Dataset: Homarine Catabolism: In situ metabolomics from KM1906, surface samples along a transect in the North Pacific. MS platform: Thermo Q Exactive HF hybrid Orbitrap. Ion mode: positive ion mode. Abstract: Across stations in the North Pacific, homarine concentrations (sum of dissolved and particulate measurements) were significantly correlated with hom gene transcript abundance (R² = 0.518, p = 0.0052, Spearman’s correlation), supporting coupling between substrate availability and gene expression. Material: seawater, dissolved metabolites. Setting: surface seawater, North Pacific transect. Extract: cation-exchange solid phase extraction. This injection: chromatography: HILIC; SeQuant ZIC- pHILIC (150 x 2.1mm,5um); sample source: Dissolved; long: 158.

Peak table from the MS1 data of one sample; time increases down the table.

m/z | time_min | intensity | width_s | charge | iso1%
179.064 | 5.02 | 2.3e4 | 17 | - | -
71.069 | 5.02 | 2.2e4 | 19 | - | -
456.883 | 5.02 | 2.0e4 | 31 | - | -
126.066 | 5.02 | 1.8e4 | 48 | - | -
70.041 | 5.02 | 1.6e4 | 16 | - | -
517.106 | 5.02 | 1.6e4 | 16 | - | -
84.081 | 5.03 | 2.2e4 | 40 | - | -
355.935 | 5.03 | 1.8e4 | 21 | - | -
371.327 | 5.03 | 1.7e4 | 32 | - | -
101.079 | 5.03 | 1.6e4 | 17 | - | -
378.906 | 5.03 | 1.6e4 | 19 | - | -
115.050 | 5.03 | 1.5e4 | 20 | - | -
170.081 | 5.05 | 1.7e4 | 26 | - | -
239.128 | 5.05 | 1.6e4 | 6 | - | -
157.097 | 5.05 | 1.5e4 | 5 | - | -
108.045 | 5.05 | 1.4e4 | 13 | - | -
233.971 | 5.05 | 1.4e4 | 6 | - | -
242.945 | 5.06 | 6.2e4 | 29 | - | -
158.081 | 5.06 | 2.2e4 | 103 | - | -
262.238 | 5.06 | 1.9e4 | 31 | - | -
156.991 | 5.06 | 1.7e4 | 30 | - | -
257.153 | 5.08 | 5.8e4 | 25 | - | -
286.117 | 5.08 | 5.0e4 | 44 | - | -
300.998 | 5.08 | 4.6e4 | 27 | - | -
154.119 | 5.08 | 3.8e4 | 19 | - | -
521.359 | 5.08 | 3.4e4 | 30 | - | -
206.140 | 5.08 | 2.6e4 | 35 | - | -
262.172 | 5.08 | 1.6e4 | 8 | - | -
537.166 | 5.08 | 1.4e4 | 24 | - | -
148.993 | 5.10 | 4.2e4 | 35 | - | -
194.959 | 5.10 | 1.7e4 | 26 | - | -
126.092 | 5.10 | 1.6e4 | 57 | - | -
131.043 | 5.11 | 4.0e4 | 27 | - | -
96.056 | 5.11 | 3.5e4 | 19 | - | -
156.066 | 5.11 | 1.7e4 | 35 | - | -
91.124 | 5.11 | 1.5e4 | 8 | - | -
151.109 | 5.13 | 5.6e4 | 33 | - | -
216.020 | 5.13 | 3.8e4 | 26 | - | -
144.066 | 5.13 | 2.2e4 | 51 | - | -
144.077 | 5.13 | 1.6e4 | 15 | - | -
288.253 | 5.13 | 1.5e4 | 18 | - | -
185.067 | 5.13 | 1.4e4 | 27 | - | -
312.229 | 5.14 | 3.6e4 | 34 | - | -
314.147 | 5.14 | 2.3e4 | 114 | - | -
150.103 | 5.14 | 2.1e4 | 18 | - | -
111.081 | 5.14 | 1.8e4 | 70 | - | -
208.181 | 5.14 | 1.7e4 | 11 | - | -
140.011 | 5.14 | 1.6e4 | 15 | - | -
160.133 | 5.14 | 1.5e4 | 9 | - | -
122.072 | 5.14 | 1.5e4 | 10 | - | -
129.066 | 5.14 | 1.4e4 | 6 | - | -
193.095 | 5.16 | 1.9e4 | 19 | - | -
409.052 | 5.16 | 1.7e4 | 20 | - | -
460.270 | 5.16 | 1.5e4 | 6 | - | -
143.083 | 5.17 | 5.1e4 | 4 | - | -
399.109 | 5.19 | 4.3e4 | 37 | - | -
77.039 | 5.19 | 2.4e4 | 13 | - | -
196.957 | 5.19 | 1.9e4 | 31 | - | -
115.076 | 5.19 | 1.7e4 | 20 | - | -
306.181 | 5.19 | 1.6e4 | 26 | - | -
489.010 | 5.19 | 1.6e4 | 21 | - | -
191.128 | 5.19 | 1.6e4 | 12 | - | -
293.896 | 5.19 | 1.5e4 | 22 | - | -
258.120 | 5.20 | 3.2e4 | 35 | - | -
438.379 | 5.20 | 2.0e4 | 25 | - | -
284.295 | 5.22 | 1.9e4 | 15 | - | -
356.280 | 5.22 | 1.6e4 | 64 | - | -
242.158 | 5.22 | 1.5e4 | 10 | - | -
234.185 | 5.24 | 4.0e4 | 130 | - | -
404.033 | 5.24 | 3.3e4 | 37 | - | -
485.866 | 5.24 | 1.9e4 | 28 | - | -
132.066 | 5.24 | 1.7e4 | 11 | - | -
127.075 | 5.24 | 1.4e4 | 17 | - | -
192.945 | 5.25 | 6.8e4 | 35 | - | -
362.900 | 5.25 | 3.0e4 | 31 | - | -
139.112 | 5.25 | 2.0e4 | 26 | - | -
153.077 | 5.25 | 1.9e4 | 38 | - | -
258.279 | 5.25 | 1.9e4 | 10 | - | -
198.149 | 5.25 | 1.9e4 | 26 | - | -
218.212 | 5.25 | 1.8e4 | 16 | - | -
359.205 | 5.25 | 1.6e4 | 7 | - | -
469.939 | 5.25 | 1.6e4 | 9 | - | -
166.080 | 5.25 | 1.5e4 | 7 | - | -
285.201 | 5.27 | 5.2e4 | 53 | - | -
134.090 | 5.27 | 4.6e4 | 9 | - | -
185.165 | 5.27 | 2.8e4 | 54 | - | -
182.105 | 5.27 | 2.6e4 | 25 | - | -
246.243 | 5.27 | 2.0e4 | 6 | - | -
343.154 | 5.27 | 1.8e4 | 146 | - | -
318.301 | 5.27 | 1.7e4 | 67 | - | -
330.264 | 5.27 | 1.6e4 | 15 | - | -
327.078 | 5.27 | 1.6e4 | 15 | - | -
160.023 | 5.27 | 1.6e4 | 9 | - | -
194.080 | 5.27 | 1.6e4 | 9 | - | -
213.094 | 5.27 | 1.6e4 | 8 | - | -
133.084 | 5.28 | 4.2e4 | 33 | - | -
316.285 | 5.28 | 1.8e4 | 17 | - | -
213.062 | 5.28 | 1.7e4 | 21 | - | -
552.871 | 5.30 | 2.2e4 | 36 | - | -
394.353 | 5.30 | 2.1e4 | 13 | - | -
428.276 | 5.30 | 1.8e4 | 95 | - | -
416.374 | 5.30 | 1.7e4 | 6 | - | -
227.165 | 5.30 | 1.7e4 | 7 | - | -
181.015 | 5.30 | 1.6e4 | 6 | - | -
208.170 | 5.31 | 2.2e4 | 35 | - | -
367.332 | 5.31 | 1.9e4 | 7 | - | -
275.278 | 5.31 | 1.8e4 | 97 | - | -
262.144 | 5.33 | 2.5e4 | 77 | - | -
165.139 | 5.33 | 1.9e4 | 73 | - | -
273.254 | 5.33 | 1.8e4 | 25 | - | -
98.091 | 5.34 | 3.6e4 | 5 | - | -
117.103 | 5.34 | 2.4e4 | 11 | - | -
125.082 | 5.34 | 1.9e4 | 25 | - | -
227.201 | 5.34 | 1.9e4 | 11 | - | -
360.181 | 5.36 | 2.8e4 | 78 | - | -
194.998 | 5.36 | 1.9e4 | 46 | - | -
209.154 | 5.36 | 1.7e4 | 9 | - | -
221.129 | 5.36 | 1.5e4 | 8 | - | -
193.134 | 5.37 | 2.6e4 | 19 | - | -
128.144 | 5.37 | 2.3e4 | 19 | - | -
125.096 | 5.37 | 1.8e4 | 52 | - | -
249.185 | 5.37 | 1.7e4 | 34 | - | -
493.328 | 5.39 | 2.5e4 | 40 | - | -
183.149 | 5.39 | 2.1e4 | 114 | - | -
226.160 | 5.40 | 4.5e4 | 35 | - | -
357.099 | 5.40 | 3.0e4 | 72 | - | -
79.042 | 5.40 | 1.5e4 | 7 | - | -
140.011 | 5.40 | 1.5e4 | 8 | - | -
180.096 | 5.42 | 4.7e4 | 27 | - | -
286.213 | 5.42 | 2.8e4 | 26 | - | -
127.075 | 5.42 | 2.7e4 | 5 | - | -
113.071 | 5.42 | 2.1e4 | 28 | - | -
126.075 | 5.42 | 2.1e4 | 23 | - | -
179.064 | 5.42 | 2.0e4 | 19 | - | -
182.118 | 5.42 | 1.7e4 | 11 | - | -
113.060 | 5.42 | 1.7e4 | 67 | - | -
91.030 | 5.43 | 7.0e4 | 425 | - | -
182.109 | 5.43 | 5.0e4 | 30 | - | -
166.086 | 5.43 | 2.9e4 | 49 | - | -
141.510 | 5.43 | 2.4e4 | 16 | - | -
334.311 | 5.43 | 1.8e4 | 6 | - | -
219.048 | 5.45 | 2.2e4 | 5 | - | -
200.968 | 5.46 | 2.3e4 | 21 | - | -
136.112 | 5.46 | 2.0e4 | 10 | - | -
191.128 | 5.46 | 1.8e4 | 9 | - | -
111.081 | 5.46 | 1.8e4 | 10 | - | -
189.066 | 5.46 | 1.8e4 | 8 | - | -
355.934 | 5.46 | 1.8e4 | 11 | - | -
93.041 | 5.48 | 5.4e4 | 317 | - | -
424.264 | 5.48 | 4.9e4 | 153 | - | -
143.107 | 5.48 | 2.4e4 | 14 | - | -
394.352 | 5.48 | 1.8e4 | 7 | - | -
140.143 | 5.49 | 2.9e4 | 40 | - | -
227.309 | 5.49 | 2.8e4 | 15 | - | -
174.113 | 5.49 | 2.0e4 | 8 | - | -
98.091 | 5.51 | 5.3e4 | 10 | - | -
84.058 | 5.51 | 2.9e4 | 147 | - | -
186.197 | 5.51 | 2.2e4 | 104 | - | -
97.051 | 5.51 | 1.8e4 | 14 | - | -
136.051 | 5.54 | 5.7e4 | 27 | - | -
136.103 | 5.54 | 3.0e4 | 26 | - | -
147.084 | 5.54 | 2.9e4 | 25 | - | -
97.065 | 5.54 | 2.5e4 | 31 | - | -
156.991 | 5.54 | 2.2e4 | 17 | - | -
151.091 | 5.56 | 3.8e4 | 40 | - | -
304.176 | 5.56 | 2.1e4 | 6 | - | -
140.011 | 5.56 | 1.6e4 | 6 | - | -
141.510 | 5.57 | 2.6e4 | 9 | - | -
99.092 | 5.57 | 2.4e4 | 43 | - | -
536.166 | 5.59 | 3.1e4 | 29 | - | -
95.019 | 5.59 | 2.0e4 | 6 | - | -
251.985 | 5.59 | 1.9e4 | 89 | - | -
384.403 | 5.60 | 4.5e4 | 94 | - | -
141.162 | 5.60 | 2.1e4 | 12 | - | -
113.060 | 5.60 | 1.9e4 | 5 | - | -
332.186 | 5.62 | 3.8e4 | 76 | - | -
475.298 | 5.62 | 2.5e4 | 25 | - | -
216.066 | 5.62 | 1.9e4 | 15 | - | -
113.079 | 5.62 | 1.9e4 | 8 | - | -
116.127 | 5.63 | 3.0e4 | 61 | - | -
123.117 | 5.63 | 2.6e4 | 65 | - | -
185.117 | 5.63 | 2.1e4 | 10 | - | -
104.107 | 5.63 | 1.9e4 | 6 | - | -
126.128 | 5.63 | 1.7e4 | 12 | - | -
225.066 | 5.65 | 2.8e4 | 18 | - | -
84.058 | 5.65 | 2.8e4 | 5 | - | -
219.048 | 5.65 | 2.3e4 | 5 | - | -
239.128 | 5.65 | 2.2e4 | 7 | - | -
709.516 | 5.65 | 2.2e4 | 34 | - | -
262.144 | 5.65 | 2.0e4 | 10 | - | -
208.170 | 5.65 | 1.8e4 | 9 | - | -
246.243 | 5.65 | 1.7e4 | 9 | - | -
274.274 | 5.66 | 7.7e4 | 298 | - | -
119.061 | 5.66 | 4.6e4 | 37 | - | -
178.986 | 5.66 | 3.9e4 | 10 | - | -
131.162 | 5.66 | 2.8e4 | 7 | - | -
96.077 | 5.66 | 2.8e4 | 25 | - | -
209.013 | 5.66 | 2.6e4 | 43 | - | -
297.041 | 5.66 | 2.3e4 | 17 | - | -
125.082 | 5.66 | 2.2e4 | 41 | - | -
